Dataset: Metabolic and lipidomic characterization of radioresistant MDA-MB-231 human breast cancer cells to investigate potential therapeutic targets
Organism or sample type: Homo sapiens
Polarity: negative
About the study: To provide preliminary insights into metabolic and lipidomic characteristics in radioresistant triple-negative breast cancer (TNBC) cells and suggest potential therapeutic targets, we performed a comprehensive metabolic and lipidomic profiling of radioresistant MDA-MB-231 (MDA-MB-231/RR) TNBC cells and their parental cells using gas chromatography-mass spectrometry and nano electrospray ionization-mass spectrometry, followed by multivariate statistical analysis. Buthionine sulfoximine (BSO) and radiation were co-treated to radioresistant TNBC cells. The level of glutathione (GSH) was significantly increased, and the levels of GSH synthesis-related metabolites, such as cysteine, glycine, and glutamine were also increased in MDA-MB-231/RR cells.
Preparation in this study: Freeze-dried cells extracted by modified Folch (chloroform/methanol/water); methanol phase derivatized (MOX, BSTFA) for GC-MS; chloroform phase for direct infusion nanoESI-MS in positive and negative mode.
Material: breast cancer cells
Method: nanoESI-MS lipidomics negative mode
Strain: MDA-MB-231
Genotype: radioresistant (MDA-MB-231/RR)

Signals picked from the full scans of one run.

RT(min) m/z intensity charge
0.29 558.4 4.3e3 -
0.29 587.4 5.9e3 -
0.29 576.0 4.3e3 -
0.29 563.1 1.6e4 -
0.29 585.1 1.5e4 -
0.29 788.2 9.8e3 1
0.29 536.7 9.4e3 -
0.29 760.6 6.9e3 -
0.29 886.5 5.4e3 -
0.29 568.3 4.9e3 -
0.29 509.2 5.1e3 -
0.30 539.1 5.4e3 -
0.30 578.0 5.7e3 -
0.30 616.6 4.6e3 -
0.30 788.2 1.1e4 -
0.30 886.5 5.0e3 -
0.30 614.0 4.8e3 -
0.30 595.2 5.2e3 -
0.30 759.2 4.8e3 -
0.31 593.8 6.9e3 -
0.31 564.7 9.5e3 -
0.31 535.0 8.0e3 -
0.31 511.1 5.0e3 1
0.31 784.5 4.1e3 -
0.31 587.0 8.2e3 -
0.31 583.2 5.8e3 -
0.32 718.6 5.9e3 -
0.32 592.2 5.4e3 -
0.32 748.7 4.5e3 -
0.33 537.0 1.3e4 -
0.33 561.1 7.6e3 -
0.33 559.1 6.9e3 -
0.33 613.0 5.7e3 -
0.33 557.1 4.6e3 -
0.33 537.0 1.2e4 -
0.33 760.3 8.5e3 -
0.33 556.9 4.8e3 -
0.33 585.2 1.3e4 -
0.33 596.2 6.5e3 -
0.33 567.1 5.5e3 -
0.33 607.1 5.4e3 -
0.33 550.3 4.3e3 -
0.33 559.9 4.2e3 -
0.33 558.1 4.0e3 -
0.33 584.7 1.4e4 -
0.33 566.1 8.9e3 -
0.33 582.2 5.2e3 -
0.33 565.1 1.4e4 -
0.33 539.2 6.6e3 -
0.33 539.0 6.1e3 -
0.33 535.9 5.8e3 -
0.33 790.4 4.8e3 -
0.33 534.2 4.5e3 -
0.34 584.2 1.1e4 -
0.34 585.9 9.0e3 -
0.34 610.7 7.7e3 -
0.34 568.2 6.6e3 -
0.34 563.1 1.6e4 -
0.34 537.3 1.1e4 1
0.34 616.0 6.9e3 -
0.34 564.0 1.3e4 -
0.34 587.0 7.9e3 1
0.34 509.2 4.4e3 -
0.34 586.4 9.7e3 -
0.34 607.0 6.6e3 -
0.34 806.8 4.0e3 -
0.34 562.5 8.8e3 -
0.34 583.2 6.6e3 -
0.34 785.1 5.9e3 -
0.34 590.0 4.3e3 -
0.35 886.6 6.7e3 -
0.35 608.9 6.6e3 -
0.35 596.2 7.3e3 1
0.35 616.1 6.6e3 1
0.35 758.1 5.3e3 -
0.35 606.3 4.7e3 -
0.35 592.2 4.6e3 -
0.35 833.4 4.0e3 -
0.35 594.2 1.1e4 -
0.35 808.4 5.7e3 -
0.35 578.4 4.6e3 -
0.35 787.9 1.0e4 -
0.35 747.5 7.3e3 -
0.35 586.5 6.8e3 -
0.35 611.1 6.4e3 -
0.35 610.5 6.0e3 -
0.35 613.9 4.4e3 1
0.36 807.5 6.7e3 -
0.36 566.4 6.7e3 -
0.36 609.9 5.9e3 -
0.36 807.0 5.8e3 -
0.36 819.3 4.5e3 -
0.36 596.6 4.5e3 -
0.36 613.1 4.3e3 -
0.36 718.7 5.3e3 1
0.36 562.1 7.1e3 -
0.36 788.4 1.4e4 1
0.36 584.8 1.3e4 -
0.36 786.7 1.1e4 -
0.36 585.9 8.7e3 -
0.36 595.1 5.5e3 -
0.36 600.0 4.0e3 -
0.36 863.6 4.4e3 1
0.37 786.0 1.2e4 -
0.37 562.5 7.7e3 -
0.37 885.3 7.4e3 -
0.37 611.1 6.7e3 -
0.37 561.0 6.9e3 -
0.37 583.8 5.7e3 -
0.37 595.8 4.9e3 -
0.37 550.0 4.2e3 -
0.37 584.2 1.0e4 -
0.37 787.3 9.6e3 -
0.37 761.2 6.4e3 -
0.37 790.3 5.8e3 -
0.37 818.6 5.3e3 -
0.37 612.9 4.4e3 -
0.37 747.7 6.7e3 -
0.37 608.0 6.6e3 -
0.37 558.8 5.9e3 -
0.37 576.0 4.8e3 -
0.37 835.5 4.2e3 -
0.38 578.1 6.8e3 -
0.38 887.6 5.8e3 1
0.38 612.2 5.8e3 -
0.38 612.4 4.9e3 -
0.38 861.5 4.0e3 -
0.38 563.1 1.6e4 -
0.38 760.7 6.6e3 -
0.38 748.5 5.6e3 -
0.38 863.6 4.7e3 1
0.38 775.6 4.4e3 1
0.38 834.5 4.0e3 -
0.38 564.7 9.3e3 -
0.38 590.1 4.8e3 -
0.38 561.5 7.2e3 -
0.38 580.2 4.9e3 -
0.38 1067.2 4.7e3 -
0.39 559.5 4.7e3 -
0.39 784.2 4.2e3 -
0.39 617.0 4.0e3 -
0.39 818.4 5.9e3 -
0.39 582.3 5.9e3 -
0.39 786.7 9.6e3 -
0.39 561.9 8.4e3 -
0.39 807.8 8.0e3 -
0.39 789.4 6.6e3 -
0.39 632.2 4.3e3 -
0.39 810.5 4.0e3 -
0.39 584.8 1.4e4 -
0.39 885.6 1.2e4 -
0.39 586.4 8.8e3 -
0.39 760.1 8.0e3 -
0.39 580.2 4.7e3 -
0.39 591.1 4.3e3 -
0.40 760.4 8.6e3 -
0.40 807.2 6.0e3 -
0.40 748.6 5.7e3 -
0.40 592.3 5.7e3 -
0.40 508.9 4.1e3 -
0.40 616.0 7.8e3 -
0.40 562.9 1.3e4 -
0.40 568.4 5.0e3 -
0.40 819.4 4.6e3 -
0.40 761.7 4.3e3 -
0.40 747.5 8.7e3 -
0.40 610.1 6.8e3 -
0.40 568.1 6.7e3 1
0.40 719.6 4.2e3 -
0.41 885.6 9.8e3 -
0.41 807.7 7.9e3 -
0.41 607.1 6.1e3 -
0.41 556.9 4.5e3 -
0.41 582.1 4.4e3 -
0.41 564.1 1.1e4 -
0.41 887.7 6.5e3 1
0.41 535.3 7.6e3 -
0.41 748.6 5.6e3 1
0.41 613.8 4.8e3 -
0.41 597.2 4.5e3 -
0.41 587.8 4.4e3 -
0.41 559.6 4.3e3 -
0.42 567.3 4.7e3 -
0.42 576.2 4.6e3 1
0.42 809.0 4.5e3 -
0.42 758.2 4.4e3 -
0.42 511.0 4.2e3 -
0.42 788.3 1.4e4 1
0.42 790.4 6.1e3 1
0.42 805.4 4.0e3 -
0.42 785.3 7.8e3 -
0.42 535.8 5.6e3 -
0.42 818.4 5.5e3 -
0.42 509.1 4.1e3 -
0.42 594.2 1.2e4 -
0.42 563.6 7.3e3 -
0.42 608.4 6.5e3 -
0.42 886.6 5.5e3 -
0.42 614.3 5.2e3 -
0.42 592.0 5.0e3 -
0.43 537.0 1.2e4 1
0.43 586.8 8.2e3 -
0.43 566.1 7.2e3 -
0.43 508.8 4.2e3 -
0.43 786.1 1.2e4 -
0.43 535.1 8.4e3 -
0.43 595.8 4.2e3 -
0.43 757.8 4.2e3 -
0.43 808.1 5.9e3 -
0.43 584.3 8.8e3 -
0.43 611.9 5.5e3 -
0.43 582.6 6.4e3 -
0.43 718.6 5.6e3 -
0.43 611.4 5.1e3 -
0.43 590.0 4.6e3 -
0.44 587.0 8.8e3 -
0.44 586.1 6.8e3 -
0.44 759.6 6.3e3 -
0.44 610.9 6.2e3 -
0.44 565.7 6.0e3 -
0.44 535.1 8.0e3 -
0.44 835.6 4.4e3 -
0.44 863.6 4.3e3 -
0.44 608.3 7.1e3 -
0.44 789.3 6.8e3 -
0.44 612.7 5.7e3 -
0.44 818.6 4.9e3 -
0.44 614.0 4.7e3 -
0.44 600.0 4.1e3 -
0.44 747.7 6.5e3 -
0.44 759.3 4.6e3 -
0.45 561.9 5.8e3 -
0.45 808.7 5.2e3 -
0.45 788.3 1.3e4 -
0.45 615.7 5.5e3 -
0.45 606.7 4.3e3 -
0.45 836.5 4.2e3 -
0.45 786.3 1.3e4 -
0.45 563.9 9.8e3 -
0.45 583.2 5.8e3 -
0.45 560.6 4.0e3 -
0.46 537.2 1.1e4 -
0.46 562.0 9.1e3 -
0.46 761.2 6.3e3 -
0.46 616.1 6.0e3 -
0.46 608.4 5.5e3 -
0.46 587.7 4.7e3 -
0.46 785.6 1.0e4 -
0.46 559.1 6.2e3 -
0.46 807.6 6.2e3 -
0.46 595.1 5.2e3 -
0.46 511.1 4.4e3 -
0.46 585.9 6.7e3 -
0.46 584.6 1.1e4 -
0.46 886.6 6.4e3 -
0.46 580.2 4.2e3 -
0.46 1065.1 4.1e3 -
0.46 566.1 8.4e3 -
0.46 747.6 8.1e3 -
0.46 562.1 7.2e3 -
0.46 592.3 5.0e3 -
0.46 806.4 4.2e3 -
0.47 787.4 8.3e3 -
0.47 596.3 6.9e3 -
0.47 568.2 6.3e3 -
0.47 606.9 5.6e3 -
0.47 785.3 5.4e3 -
0.47 584.3 9.5e3 -
0.47 509.1 4.1e3 -
0.47 564.9 1.1e4 -
0.47 760.6 7.6e3 1
0.47 885.7 8.7e3 -
0.47 863.7 5.1e3 -
0.47 558.4 4.6e3 -
0.47 577.6 4.0e3 -
0.48 538.0 5.9e3 -
0.48 806.6 4.6e3 -
0.48 608.1 7.3e3 -
0.48 776.5 4.3e3 1
0.48 819.0 4.1e3 -
0.48 818.4 6.4e3 -
0.48 886.8 4.7e3 -
0.48 749.5 4.3e3 -
0.48 748.8 4.3e3 -
0.48 559.0 6.5e3 1
0.48 592.2 6.1e3 -
0.48 557.2 4.0e3 -
0.48 563.1 1.5e4 -
0.48 718.6 5.5e3 -
0.48 539.0 5.5e3 -
0.48 887.7 5.5e3 -
0.48 550.0 4.6e3 -
0.48 809.0 4.2e3 -
0.48 609.6 4.1e3 -
0.49 584.9 1.5e4 1
0.49 565.0 1.2e4 -
0.49 578.1 6.8e3 -
0.49 590.1 4.2e3 -
0.49 537.1 1.2e4 -
0.49 610.3 7.5e3 -
0.49 562.8 1.3e4 -
0.49 561.3 6.8e3 -
0.49 566.4 6.0e3 -
0.49 590.2 5.2e3 -
0.49 606.4 4.0e3 -
0.50 819.4 4.6e3 -
0.50 534.4 4.1e3 -
0.50 885.6 1.0e4 -
0.50 584.3 9.6e3 -
0.50 788.0 9.1e3 -
0.50 611.2 7.0e3 -
0.50 578.3 5.4e3 -
0.50 861.6 4.2e3 -
0.50 719.5 4.1e3 -
0.50 834.4 4.3e3 -
0.50 759.9 8.0e3 -
0.50 576.0 4.6e3 -
0.51 595.2 5.8e3 -
0.51 582.6 4.5e3 -
0.51 585.5 7.3e3 -
0.51 612.2 6.6e3 -
0.51 718.6 6.4e3 -
0.51 610.7 6.3e3 -
0.51 536.2 6.1e3 -
0.51 835.6 4.5e3 -
0.51 593.2 4.1e3 -
0.51 789.7 6.0e3 -
0.51 579.2 4.1e3 -
0.51 616.0 6.7e3 -
0.51 609.1 6.4e3 -
0.51 560.3 4.3e3 -
0.52 562.4 1.0e4 -
0.52 748.5 5.2e3 -
0.52 617.1 4.4e3 -
0.52 579.9 4.1e3 -
0.52 810.2 4.0e3 1
0.52 578.1 6.9e3 -
0.52 610.5 6.5e3 -
0.52 538.7 4.3e3 -
0.52 630.3 4.1e3 -
0.52 885.6 1.1e4 1
0.52 566.1 8.0e3 -
0.52 887.6 5.7e3 -
0.52 790.4 5.1e3 -
0.52 784.9 4.9e3 -
0.53 776.5 4.3e3 -
0.53 577.6 4.3e3 -
0.53 818.4 5.7e3 -
0.53 538.2 5.5e3 -
0.53 558.5 5.0e3 -
0.53 809.2 4.9e3 -
0.53 588.0 4.8e3 -
0.53 632.2 4.1e3 -
0.53 562.9 1.5e4 -
0.53 535.1 7.9e3 -
0.53 611.9 5.5e3 -
0.53 567.0 4.6e3 -
0.53 585.0 1.2e4 -
0.54 609.3 5.6e3 -
0.54 568.4 4.8e3 -
0.54 556.8 4.5e3 -
0.54 561.0 7.3e3 -
0.54 550.2 4.2e3 -
0.54 595.0 5.2e3 -
0.54 565.3 9.6e3 -
0.54 592.3 5.0e3 -
0.54 576.1 4.5e3 -
0.54 593.6 4.4e3 -
0.54 759.3 4.4e3 -
0.55 565.1 1.2e4 -
0.55 564.1 1.1e4 -
0.55 586.1 8.4e3 -
0.55 580.3 4.2e3 -
0.55 787.9 9.1e3 -
0.55 582.8 6.2e3 -
0.55 583.5 5.2e3 -
0.55 863.7 4.6e3 -
0.55 590.1 4.5e3 -
0.55 596.0 6.9e3 -
0.55 790.5 5.9e3 1
0.55 718.7 4.1e3 -
0.55 561.2 7.4e3 -
0.55 789.3 6.3e3 -
0.55 611.2 6.2e3 -
0.55 587.2 6.2e3 -
0.55 608.8 6.1e3 -
0.55 590.2 5.1e3 -
0.55 561.5 4.9e3 -
0.56 585.2 1.3e4 -
0.56 563.7 9.6e3 -
0.56 561.9 6.9e3 -
0.56 568.2 6.7e3 -
0.56 808.3 4.6e3 -
0.56 863.6 5.1e3 -
0.56 583.7 4.9e3 -
0.56 1040.3 4.3e3 1
0.56 885.6 1.0e4 1
0.56 535.3 7.3e3 -
0.56 586.5 6.5e3 -
0.56 788.4 1.3e4 -
